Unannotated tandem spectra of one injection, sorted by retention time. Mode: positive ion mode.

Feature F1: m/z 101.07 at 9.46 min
101.035;616
101.071;1000
101.079;217
101.108;341

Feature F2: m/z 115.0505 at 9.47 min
115.050;647
115.076;196
115.087;336
115.095;1000
115.123;217

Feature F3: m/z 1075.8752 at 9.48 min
171.013;214
197.012;166
213.006;265
214.986;406
229.001;1000
247.013;386
267.090;156
281.106;150
601.485;434
769.671;217

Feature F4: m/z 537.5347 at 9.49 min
281.295;213
282.279;1000
299.305;129

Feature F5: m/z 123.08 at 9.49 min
123.044;39
123.066;143
123.080;1000
123.092;845
123.117;144

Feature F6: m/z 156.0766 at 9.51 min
110.072;1000
114.067;155
139.074;153
156.080;96

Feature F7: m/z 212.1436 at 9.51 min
119.060;33
120.081;269
170.190;27
181.101;316
194.843;23
197.132;26
212.143;1000

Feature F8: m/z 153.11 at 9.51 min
110.072;110
111.080;58
111.092;199
112.036;42
112.087;1000
136.087;288
153.113;499

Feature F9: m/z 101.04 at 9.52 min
101.035;564
101.071;1000
101.079;178
101.108;360

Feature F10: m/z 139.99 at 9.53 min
116.972;1000
122.071;489
123.092;128

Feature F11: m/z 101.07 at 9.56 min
101.035;650
101.071;1000
101.079;235
101.108;336

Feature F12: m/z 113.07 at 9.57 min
113.060;128
113.071;541
113.091;914
113.107;1000

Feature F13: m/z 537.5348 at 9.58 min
281.295;217
282.279;1000
299.305;134

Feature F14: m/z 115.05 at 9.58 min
112.999;79
115.050;1000

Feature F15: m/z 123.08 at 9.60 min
123.079;1000
123.092;704
123.117;107

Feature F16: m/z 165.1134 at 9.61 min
107.061;77
111.092;121
122.071;184
123.067;95
123.092;141
124.087;661
125.095;120
138.103;101
148.087;376
165.114;1000

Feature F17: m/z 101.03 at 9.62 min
101.035;715
101.061;128
101.071;1000
101.079;164
101.108;414

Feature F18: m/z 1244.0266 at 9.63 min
355.284;199
377.266;145
383.315;133
405.297;84
523.471;254
545.454;167
633.506;1000

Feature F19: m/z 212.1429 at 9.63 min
120.081;304
170.190;31
181.101;304
212.143;1000

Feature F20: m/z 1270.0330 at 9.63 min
355.284;392
377.265;325
383.314;172
549.485;226
571.467;201
572.470;170
633.506;482
634.508;457
659.522;996
660.524;1000

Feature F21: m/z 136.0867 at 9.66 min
109.011;15
109.076;305
119.061;77
121.064;17
121.089;13
136.087;1000

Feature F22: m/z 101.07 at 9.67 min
101.035;568
101.071;1000
101.079;172
101.108;317

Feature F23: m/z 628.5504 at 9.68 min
109.101;268
111.117;75
123.117;139
137.132;71
211.205;204
239.236;114
327.253;113
355.284;1000
383.315;552
523.472;359

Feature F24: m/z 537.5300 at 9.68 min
281.295;216
282.279;1000
299.305;121

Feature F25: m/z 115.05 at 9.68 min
110.115;70
115.050;1000

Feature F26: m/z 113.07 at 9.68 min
113.060;109
113.071;545
113.084;121
113.091;766
113.108;1000

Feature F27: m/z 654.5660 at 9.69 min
109.101;289
121.101;140
123.117;163
211.205;181
265.252;164
355.284;1000
381.299;386
383.315;180
409.331;429
549.487;330

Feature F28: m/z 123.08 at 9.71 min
123.067;138
123.079;1000
123.092;708
123.117;107

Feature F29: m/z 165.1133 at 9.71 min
111.092;139
119.086;74
122.071;173
123.066;127
123.092;105
124.087;571
125.095;117
137.060;68
148.087;335
165.114;1000

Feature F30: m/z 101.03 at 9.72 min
101.035;639
101.071;1000
101.079;208
101.108;343

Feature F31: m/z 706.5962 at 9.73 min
109.102;600
121.101;468
123.117;317
135.117;386
254.284;313
282.315;276
407.315;1000
409.331;982
492.551;315
601.518;509

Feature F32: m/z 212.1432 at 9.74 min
104.912;21
120.081;249
170.190;25
181.101;239
212.143;1000

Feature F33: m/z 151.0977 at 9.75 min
105.070;39
107.086;101
109.076;100
109.101;37
110.072;461
111.079;780
124.087;145
134.071;115
151.098;1000

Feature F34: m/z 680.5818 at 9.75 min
109.102;421
121.102;184
123.117;239
263.237;157
381.300;340
383.315;1000
407.316;561
409.332;141
495.265;156
575.501;357

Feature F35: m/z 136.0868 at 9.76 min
107.061;16
109.011;26
109.076;304
119.061;73
121.089;16
136.087;1000

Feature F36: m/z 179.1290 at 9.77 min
110.071;42
136.087;53
137.082;1000
138.102;81
162.102;66
179.129;178

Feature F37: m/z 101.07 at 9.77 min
101.035;700
101.071;1000
101.079;204
101.108;302

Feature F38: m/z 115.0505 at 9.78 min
115.051;616
115.076;229
115.087;342
115.095;1000
115.123;237

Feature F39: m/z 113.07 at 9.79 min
111.092;41
113.071;1000

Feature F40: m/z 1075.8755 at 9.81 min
171.014;176
197.011;160
213.007;281
214.985;276
229.001;1000
247.011;234
267.088;192
281.105;179
601.485;381
769.671;212

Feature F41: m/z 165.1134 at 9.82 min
107.061;97
111.092;117
122.071;191
123.067;114
123.092;142
124.087;566
125.095;122
138.102;73
148.087;364
165.113;1000

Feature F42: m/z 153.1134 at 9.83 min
110.072;90
111.080;50
111.092;213
112.087;1000
136.087;288
153.113;474

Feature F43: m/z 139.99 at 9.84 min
116.972;1000
122.071;467
123.055;49
123.092;157

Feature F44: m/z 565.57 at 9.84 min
281.295;201
282.279;873
299.304;126
309.326;194
310.310;1000
327.336;107

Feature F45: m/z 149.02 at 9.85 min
105.034;442
107.061;75
108.056;82
108.068;43
121.028;147
122.071;407
131.049;40
132.056;33
140.082;98
149.023;1000

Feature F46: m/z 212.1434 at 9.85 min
120.081;250
171.099;35
181.101;220
212.143;1000

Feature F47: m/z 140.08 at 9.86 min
111.092;48
116.972;1000
122.071;472
123.055;58
123.092;143
140.082;697

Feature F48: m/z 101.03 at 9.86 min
101.035;551
101.071;1000
101.079;204
101.108;273

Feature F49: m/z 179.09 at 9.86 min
120.056;46
137.082;1000
138.103;77
162.103;57
179.092;229

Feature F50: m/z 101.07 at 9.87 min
101.035;560
101.071;1000
101.079;165
101.108;320

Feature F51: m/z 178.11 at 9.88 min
110.072;501
111.079;50
112.087;57
136.087;674
137.082;900
137.107;45
138.090;50
151.098;60
161.082;226
178.109;1000

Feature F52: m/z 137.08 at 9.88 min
109.065;36
109.101;29
110.072;253
120.056;32
137.082;1000

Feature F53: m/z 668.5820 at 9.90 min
109.101;380
121.101;203
123.117;194
135.117;201
225.221;190
369.299;1000
383.315;284
395.315;281
409.331;688
563.503;549

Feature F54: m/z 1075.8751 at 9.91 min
171.014;193
197.012;205
213.006;268
214.985;316
229.001;1000
247.011;222
267.089;200
281.105;169
601.482;451
769.672;245

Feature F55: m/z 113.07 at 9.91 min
113.060;92
113.071;593
113.084;152
113.090;850
113.107;1000

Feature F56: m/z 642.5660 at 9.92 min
109.101;351
123.117;233
137.132;112
225.221;241
239.237;188
355.284;253
369.299;1000
383.315;939
397.331;140
537.487;585

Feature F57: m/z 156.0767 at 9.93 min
110.072;1000
114.066;104
139.074;153
156.080;132

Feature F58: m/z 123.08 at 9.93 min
113.408;33
123.079;1000

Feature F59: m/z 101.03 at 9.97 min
101.035;694
101.071;1000
101.079;183
101.108;352

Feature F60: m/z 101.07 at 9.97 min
101.035;583
101.071;1000
101.079;222
101.108;359

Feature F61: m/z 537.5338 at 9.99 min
281.294;212
282.279;1000
299.305;123

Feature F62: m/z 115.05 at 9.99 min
115.050;713
115.076;368
115.087;370
115.095;1000
115.123;202

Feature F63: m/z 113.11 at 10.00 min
113.060;107
113.071;484
113.084;130
113.090;815
113.107;1000

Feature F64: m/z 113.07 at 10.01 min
109.013;43
113.071;1000

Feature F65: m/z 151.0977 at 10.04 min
107.086;94
109.076;84
109.101;41
110.072;452
111.079;701
124.087;124
134.071;102
151.098;1000

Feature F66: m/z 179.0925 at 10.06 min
111.092;43
136.087;42
137.082;1000
138.103;59
162.102;51
179.092;224

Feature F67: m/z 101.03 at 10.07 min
101.035;625
101.071;1000
101.079;235
101.108;331

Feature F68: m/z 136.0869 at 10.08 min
107.061;20
109.011;24
109.076;293
119.061;85
121.089;23
136.087;1000

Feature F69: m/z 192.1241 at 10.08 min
109.076;179
110.071;370
111.079;214
112.087;128
134.071;123
150.102;143
151.097;404
152.105;153
175.098;248
192.124;1000

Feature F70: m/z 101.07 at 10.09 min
101.035;598
101.071;1000
101.079;202
101.108;339

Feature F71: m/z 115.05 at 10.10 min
103.124;55
115.050;1000

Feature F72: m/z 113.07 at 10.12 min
112.110;19
113.060;153
113.071;685
113.084;164
113.091;865
113.107;1000

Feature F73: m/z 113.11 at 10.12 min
113.060;143
113.071;483
113.084;133
113.091;803
113.107;1000

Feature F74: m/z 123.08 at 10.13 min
108.534;35
123.079;1000

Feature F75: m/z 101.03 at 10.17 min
101.035;621
101.071;1000
101.079;177
101.108;333

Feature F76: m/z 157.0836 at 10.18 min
111.074;44
111.081;42
111.092;52
115.964;1000
116.972;45
133.974;185
139.112;47
157.084;769

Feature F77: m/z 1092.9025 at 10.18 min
171.014;266
197.012;211
213.006;302
214.986;297
229.001;946
247.012;293
267.090;249
433.297;242
601.485;1000
769.675;491

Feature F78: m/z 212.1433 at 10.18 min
119.061;30
120.081;299
160.979;24
170.190;42
171.099;33
181.101;315
197.132;34
212.143;1000

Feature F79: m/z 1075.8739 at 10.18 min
171.014;235
197.012;192
213.006;387
214.986;385
229.001;1000
247.012;308
267.089;237
283.084;185
601.486;559
769.674;322

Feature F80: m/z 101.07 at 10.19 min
101.035;609
101.071;1000
101.079;178
101.108;294

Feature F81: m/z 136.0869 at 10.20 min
107.061;15
109.011;19
109.076;319
119.061;78
121.089;14
136.087;1000

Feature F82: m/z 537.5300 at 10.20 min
281.295;241
282.279;1000
299.305;148

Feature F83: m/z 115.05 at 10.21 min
112.047;69
115.050;1000

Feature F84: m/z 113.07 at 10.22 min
113.060;136
113.071;635
113.084;134
113.090;859
113.108;1000

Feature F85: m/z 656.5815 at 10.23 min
109.101;208
111.117;53
123.117;124
137.132;75
211.205;59
239.237;186
355.284;198
383.315;1000
411.346;123
551.503;318

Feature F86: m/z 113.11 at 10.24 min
113.060;125
113.071;553
113.084;127
113.090;790
113.107;1000

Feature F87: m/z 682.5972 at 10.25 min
109.101;269
111.117;91
121.101;144
123.117;161
135.117;148
239.236;156
265.252;200
383.315;1000
409.331;755
577.518;437

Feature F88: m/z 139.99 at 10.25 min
111.092;49
116.972;1000
122.071;525
123.055;51
123.092;153

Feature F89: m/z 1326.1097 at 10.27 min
383.315;373
405.297;329
406.301;184
409.329;211
577.517;242
578.519;206
661.537;438
662.540;506
687.552;930
688.556;1000

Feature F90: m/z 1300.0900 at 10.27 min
383.315;273
405.297;215
551.503;250
573.485;172
661.537;1000

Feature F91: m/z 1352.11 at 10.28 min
383.316;194
405.297;137
409.333;325
431.314;305
577.519;172
599.499;121
603.532;51
661.534;157
687.553;1000
713.569;727

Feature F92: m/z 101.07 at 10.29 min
101.035;593
101.071;1000
101.079;199
101.108;328

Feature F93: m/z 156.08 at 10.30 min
110.071;1000
114.066;178
139.074;312
156.081;151

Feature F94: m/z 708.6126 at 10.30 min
109.101;271
121.101;195
123.117;114
135.117;208
149.132;103
265.252;232
407.315;220
409.331;1000
411.346;274
603.534;340

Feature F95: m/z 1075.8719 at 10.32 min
171.014;229
197.011;196
213.006;300
214.986;338
229.001;1000
247.012;251
281.105;161
325.077;167
601.485;420
769.678;203

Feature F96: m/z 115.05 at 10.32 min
115.050;535
115.087;260
115.095;1000
115.123;82

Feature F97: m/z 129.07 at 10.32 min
101.071;41
111.081;48
111.092;80
112.095;1000

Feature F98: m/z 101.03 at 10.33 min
101.035;597
101.071;1000
101.079;177
101.108;278

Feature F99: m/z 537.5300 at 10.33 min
281.295;224
282.279;1000
299.305;126

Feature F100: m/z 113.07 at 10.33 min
113.060;143
113.071;587
113.084;135
113.091;864
113.108;1000

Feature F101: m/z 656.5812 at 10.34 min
109.101;254
111.117;49
123.117;130
137.132;68
239.237;166
355.284;232
383.315;1000
411.346;102
551.503;287

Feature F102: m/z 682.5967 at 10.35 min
109.101;250
111.117;95
121.101;116
123.117;152
135.117;128
239.237;183
265.252;193
383.315;1000
409.331;741
577.518;455

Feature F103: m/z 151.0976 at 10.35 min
107.086;118
109.076;94
109.101;30
110.072;449
111.079;708
124.087;151
134.071;111
151.098;1000

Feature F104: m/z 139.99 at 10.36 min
111.092;45
116.972;1000
122.071;462
123.055;50
123.092;143

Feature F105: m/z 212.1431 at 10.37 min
120.081;271
145.910;21
171.099;43
181.101;338
212.143;1000

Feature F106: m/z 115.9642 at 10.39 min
115.964;47
116.016;53
116.071;121
116.107;272
116.144;1000

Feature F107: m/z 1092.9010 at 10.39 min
171.013;201
197.011;214
213.007;300
214.985;209
229.001;1000
267.090;258
281.106;313
297.100;208
601.487;918
769.672;595

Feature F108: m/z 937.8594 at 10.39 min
197.012;183
198.990;120
213.006;324
214.986;386
229.001;1000
230.981;94
232.996;163
247.012;199
248.991;83
937.867;110

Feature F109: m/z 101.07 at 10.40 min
101.035;618
101.071;1000
101.079;169
101.108;248

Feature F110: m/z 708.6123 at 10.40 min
109.101;269
111.117;80
121.101;189
123.117;96
135.117;226
265.252;290
407.316;238
409.331;1000
411.346;413
603.535;237

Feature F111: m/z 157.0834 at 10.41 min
111.075;75
115.964;1000
133.974;132
139.112;42
157.084;758

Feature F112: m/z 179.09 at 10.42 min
110.071;57
120.056;51
136.087;44
137.082;1000
138.103;78
155.975;42
162.102;61
179.093;219

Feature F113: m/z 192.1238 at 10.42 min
109.076;137
110.072;417
111.079;166
112.088;155
134.071;98
150.102;164
151.098;453
152.105;177
175.098;295
192.124;1000

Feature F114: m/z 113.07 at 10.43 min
103.863;35
113.071;1000

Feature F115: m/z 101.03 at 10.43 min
101.035;574
101.071;1000
101.079;184
101.108;271

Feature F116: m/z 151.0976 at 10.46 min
107.086;106
109.076;80
109.102;33
110.072;488
111.079;786
124.087;147
134.071;105
151.098;1000

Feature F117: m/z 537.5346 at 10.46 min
281.295;232
282.279;1000
299.305;136

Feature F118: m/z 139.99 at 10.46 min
116.972;1000
122.071;467
123.055;53
123.092;134

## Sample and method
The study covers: Homo sapiens, Felis catus
Acquired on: qExactive
Method: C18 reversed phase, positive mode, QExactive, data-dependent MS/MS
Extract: 70% methanol swab extract
Title: Fermentation Festival Samples GNPS
Tags: Fermentation
